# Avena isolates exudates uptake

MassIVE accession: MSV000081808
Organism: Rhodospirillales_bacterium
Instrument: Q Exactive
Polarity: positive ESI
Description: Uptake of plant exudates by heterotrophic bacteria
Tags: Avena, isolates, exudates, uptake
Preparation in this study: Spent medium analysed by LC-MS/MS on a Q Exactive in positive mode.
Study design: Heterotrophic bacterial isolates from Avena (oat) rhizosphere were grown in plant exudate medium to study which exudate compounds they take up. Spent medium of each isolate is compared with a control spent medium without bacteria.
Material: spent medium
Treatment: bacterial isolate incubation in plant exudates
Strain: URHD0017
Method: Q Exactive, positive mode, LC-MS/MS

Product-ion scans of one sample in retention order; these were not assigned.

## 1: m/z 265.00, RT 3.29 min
223.9773 / 35; 241.9879 / 100; 256.0035 / 29; 265.0039 / 74

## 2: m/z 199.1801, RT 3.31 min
69.0707 / 16; 71.0502 / 2; 72.0455 / 4; 74.0973 / 100; 100.0765 / 32;
111.1174 / 20; 199.1811 / 24

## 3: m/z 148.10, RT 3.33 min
65.0396 / 18; 75.9972 / 4; 88.0768 / 4; 93.0345 / 5; 105.0343 / 6;
112.0759 / 6; 121.0290 / 100; 130.0867 / 99; 148.0970 / 35

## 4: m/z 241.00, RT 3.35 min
105.9299 / 11; 189.0341 / 12; 212.8507 / 14; 213.9922 / 100; 223.9771 / 59;
232.0049 / 92

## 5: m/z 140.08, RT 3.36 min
81.0456 / 28; 82.0661 / 3; 95.0247 / 17; 95.0609 / 2; 100.0403 / 2;
113.0352 / 100; 114.0385 / 2; 122.0716 / 13; 123.0558 / 3; 140.0822 / 40

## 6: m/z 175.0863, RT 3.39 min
84.0452 / 6; 94.0659 / 8; 98.9849 / 37; 102.9876 / 6; 130.0656 / 44;
132.0446 / 56; 146.0609 / 6; 157.0764 / 27; 158.0605 / 100; 175.0873 / 54

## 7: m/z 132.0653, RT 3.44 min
60.0454 / 100; 72.0453 / 6; 73.0294 / 13; 86.0610 / 4; 86.0970 / 5;
88.0766 / 3; 91.0549 / 4; 105.0705 / 4; 114.0557 / 5; 132.0661 / 22

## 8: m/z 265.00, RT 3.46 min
223.9776 / 36; 241.9881 / 100; 256.0036 / 32

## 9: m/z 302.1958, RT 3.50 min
52.9280 / 3; 102.0920 / 100; 123.1174 / 21; 171.9038 / 5; 302.1948 / 26

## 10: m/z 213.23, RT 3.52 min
88.0766 / 29; 150.1865 / 5; 213.2333 / 100

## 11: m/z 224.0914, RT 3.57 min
60.0454 / 16; 72.0454 / 20; 88.0401 / 8; 90.0556 / 4; 107.0498 / 22;
122.0607 / 8; 161.0599 / 8; 165.0551 / 4; 206.0824 / 6; 224.0923 / 100

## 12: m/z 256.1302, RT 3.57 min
82.9277 / 5; 85.0591 / 5; 109.1013 / 5; 109.1282 / 5; 156.1390 / 20;
174.1495 / 100; 196.0604 / 21; 211.7644 / 6; 256.1306 / 20

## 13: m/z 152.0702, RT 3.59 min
58.0662 / 26; 59.0741 / 26; 71.0500 / 9; 89.0605 / 6; 91.0552 / 7;
95.0501 / 5; 101.1266 / 4; 134.0605 / 92; 152.0710 / 100

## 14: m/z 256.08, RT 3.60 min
53.9449 / 3; 156.1384 / 7; 174.1494 / 100; 181.0953 / 5; 196.0605 / 7;
256.0823 / 21

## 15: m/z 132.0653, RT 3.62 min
57.0344 / 3; 60.0455 / 100; 68.0505 / 4; 72.0454 / 10; 73.0294 / 14;
85.0293 / 3; 86.0609 / 3; 89.0604 / 3; 114.0555 / 12; 132.0660 / 27

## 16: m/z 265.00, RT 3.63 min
196.9660 / 2; 223.9774 / 35; 241.9879 / 100; 256.0042 / 30

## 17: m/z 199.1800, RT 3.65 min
69.0708 / 17; 74.0974 / 100; 100.0764 / 32; 111.1175 / 13; 199.1814 / 29

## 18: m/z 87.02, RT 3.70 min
69.9933 / 100; 70.0661 / 31; 87.0198 / 45

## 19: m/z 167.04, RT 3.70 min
102.0557 / 14; 139.0507 / 100; 149.0235 / 44

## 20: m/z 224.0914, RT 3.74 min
60.0455 / 15; 72.0453 / 26; 88.0402 / 11; 90.0559 / 4; 107.0498 / 25;
122.0608 / 10; 161.0601 / 9; 178.0868 / 5; 206.0812 / 5; 224.0923 / 100

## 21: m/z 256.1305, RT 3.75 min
60.9450 / 3; 124.0609 / 4; 156.1392 / 14; 174.1494 / 100; 175.1541 / 4;
196.0616 / 4; 256.1318 / 18

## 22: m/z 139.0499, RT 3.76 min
93.0454 / 6; 95.0613 / 3; 121.0402 / 100; 122.0435 / 4; 139.0506 / 37

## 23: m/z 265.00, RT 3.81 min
196.9663 / 4; 223.9774 / 37; 241.9879 / 100; 256.0037 / 30; 265.0040 / 84

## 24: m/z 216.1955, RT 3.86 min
76.0766 / 30; 85.0656 / 1; 116.1076 / 48; 123.1174 / 1; 216.1964 / 100

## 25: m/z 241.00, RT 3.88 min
60.0454 / 11; 83.0719 / 8; 84.0617 / 11; 92.9555 / 9; 119.0401 / 10;
213.9932 / 100; 223.9777 / 40; 232.0035 / 80

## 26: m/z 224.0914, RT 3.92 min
60.0454 / 12; 72.0453 / 15; 88.0401 / 6; 107.0500 / 16; 122.0607 / 6;
160.0762 / 3; 161.0606 / 11; 165.0549 / 3; 206.0816 / 7; 224.0925 / 100

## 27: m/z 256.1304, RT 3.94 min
98.0166 / 3; 98.0971 / 5; 108.8897 / 2; 156.1387 / 15; 174.1493 / 100;
175.1527 / 9; 250.0320 / 3; 256.1313 / 16

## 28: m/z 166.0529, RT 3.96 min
57.0343 / 3; 65.0065 / 5; 102.0556 / 100; 104.0105 / 3; 107.0865 / 4;
117.0866 / 3; 121.0323 / 13; 149.0233 / 6

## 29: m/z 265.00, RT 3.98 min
223.9776 / 33; 241.9881 / 100; 256.0038 / 27; 265.0040 / 82

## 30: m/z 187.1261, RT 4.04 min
83.0864 / 11; 88.0224 / 100; 105.0485 / 3; 187.1268 / 43

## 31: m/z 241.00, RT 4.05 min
166.1309 / 3; 213.9927 / 32; 223.9778 / 11; 232.0031 / 18; 241.0040 / 100

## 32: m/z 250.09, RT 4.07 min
91.1128 / 6; 98.9848 / 88; 135.0559 / 18; 135.8425 / 8; 223.9779 / 33;
232.0841 / 100; 241.9881 / 86

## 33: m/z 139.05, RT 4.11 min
83.0610 / 5; 83.0864 / 17; 93.0452 / 5; 94.0294 / 20; 111.0560 / 25;
112.0400 / 9; 121.0403 / 100; 139.0509 / 59

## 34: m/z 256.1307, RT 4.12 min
98.0971 / 6; 156.1388 / 11; 174.1493 / 100; 175.1526 / 6; 256.1313 / 14

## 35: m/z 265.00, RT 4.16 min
196.9666 / 2; 223.9773 / 34; 241.9880 / 100; 256.0037 / 28

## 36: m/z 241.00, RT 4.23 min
100.9765 / 9; 168.0686 / 8; 212.0506 / 10; 213.9930 / 100; 223.9773 / 44;
224.2236 / 9; 232.0045 / 68; 236.7381 / 12

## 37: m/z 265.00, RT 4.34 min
223.9774 / 37; 241.9881 / 100; 256.0038 / 34

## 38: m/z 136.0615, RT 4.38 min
94.0661 / 2; 112.8385 / 2; 136.0622 / 100

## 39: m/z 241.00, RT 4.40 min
78.9252 / 10; 108.8743 / 10; 123.8957 / 10; 213.9933 / 100; 223.9772 / 53;
232.0038 / 96

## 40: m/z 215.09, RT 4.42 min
74.0974 / 10; 76.0765 / 18; 116.0714 / 3; 116.1077 / 25; 215.0895 / 100

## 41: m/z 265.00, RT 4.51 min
223.9771 / 40; 241.9880 / 100; 256.0037 / 30

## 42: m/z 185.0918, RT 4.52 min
102.0920 / 71; 103.0953 / 4; 121.0770 / 1; 137.0713 / 5; 139.0870 / 2;
167.0817 / 2; 185.0926 / 100

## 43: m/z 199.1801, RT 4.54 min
69.0709 / 13; 74.0974 / 100; 83.0864 / 2; 85.1016 / 3; 100.0765 / 31;
111.1175 / 14; 199.1811 / 22

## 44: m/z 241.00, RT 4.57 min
98.8751 / 4; 112.1273 / 4; 135.8497 / 3; 213.9930 / 32; 223.9780 / 8;
232.0031 / 8; 241.0037 / 100

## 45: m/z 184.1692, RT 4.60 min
102.0920 / 100; 103.0955 / 4; 184.1704 / 15

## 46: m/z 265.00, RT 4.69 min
196.9660 / 2; 223.9775 / 37; 241.9881 / 100; 256.0038 / 34; 265.0040 / 83

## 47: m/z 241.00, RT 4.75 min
73.0295 / 3; 73.0651 / 3; 80.0773 / 3; 81.0760 / 3; 172.2103 / 4;
212.1747 / 4; 213.9933 / 24; 223.9775 / 8; 232.0040 / 17; 241.0038 / 100

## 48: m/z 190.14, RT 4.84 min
61.0406 / 6; 98.0973 / 26; 107.9671 / 6; 114.0919 / 6; 116.1078 / 44;
149.0235 / 46; 162.0555 / 100; 172.1337 / 25; 182.8483 / 4

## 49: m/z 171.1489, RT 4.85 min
55.0553 / 2; 72.0454 / 48; 83.0864 / 9; 89.0718 / 100; 171.1497 / 89

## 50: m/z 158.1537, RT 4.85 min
58.0662 / 23; 72.0452 / 6; 85.9013 / 4; 99.0452 / 5; 158.1542 / 100

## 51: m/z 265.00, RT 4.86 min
223.9776 / 35; 241.9880 / 100; 256.0038 / 33

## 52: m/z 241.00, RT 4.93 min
50.0481 / 13; 60.0455 / 14; 213.9932 / 100; 223.9773 / 32; 232.0049 / 36

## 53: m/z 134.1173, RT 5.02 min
56.0506 / 4; 58.0662 / 4; 73.0656 / 3; 74.0609 / 4; 75.0737 / 3;
86.0972 / 25; 89.0606 / 5; 98.0971 / 100; 116.1075 / 37; 134.1179 / 72

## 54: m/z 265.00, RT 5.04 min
69.9522 / 2; 72.0816 / 3; 89.1074 / 2; 115.9537 / 2; 196.9669 / 2;
223.9774 / 38; 241.9880 / 100; 252.7576 / 2; 256.0038 / 30; 265.0040 / 87

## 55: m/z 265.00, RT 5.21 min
72.0816 / 2; 223.9775 / 39; 241.9879 / 100; 256.0039 / 26; 265.0039 / 77

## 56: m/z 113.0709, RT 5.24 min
68.0504 / 6; 71.0613 / 70; 79.0550 / 3; 95.0611 / 20; 96.0689 / 45;
113.0715 / 100

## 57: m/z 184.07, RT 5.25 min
71.0500 / 4; 83.0500 / 7; 101.0604 / 13; 102.0920 / 100; 165.0583 / 4

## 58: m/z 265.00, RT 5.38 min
196.9668 / 4; 223.9773 / 53; 241.9879 / 100; 256.0035 / 28; 265.0039 / 86

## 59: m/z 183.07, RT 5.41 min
71.0501 / 5; 83.0500 / 9; 101.0604 / 15; 102.0920 / 100; 128.1075 / 8;
165.0577 / 8; 183.0679 / 4

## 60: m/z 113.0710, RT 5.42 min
68.0504 / 13; 69.0343 / 3; 71.0613 / 6; 95.0611 / 100; 96.0689 / 4;
96.0815 / 4; 113.0715 / 60
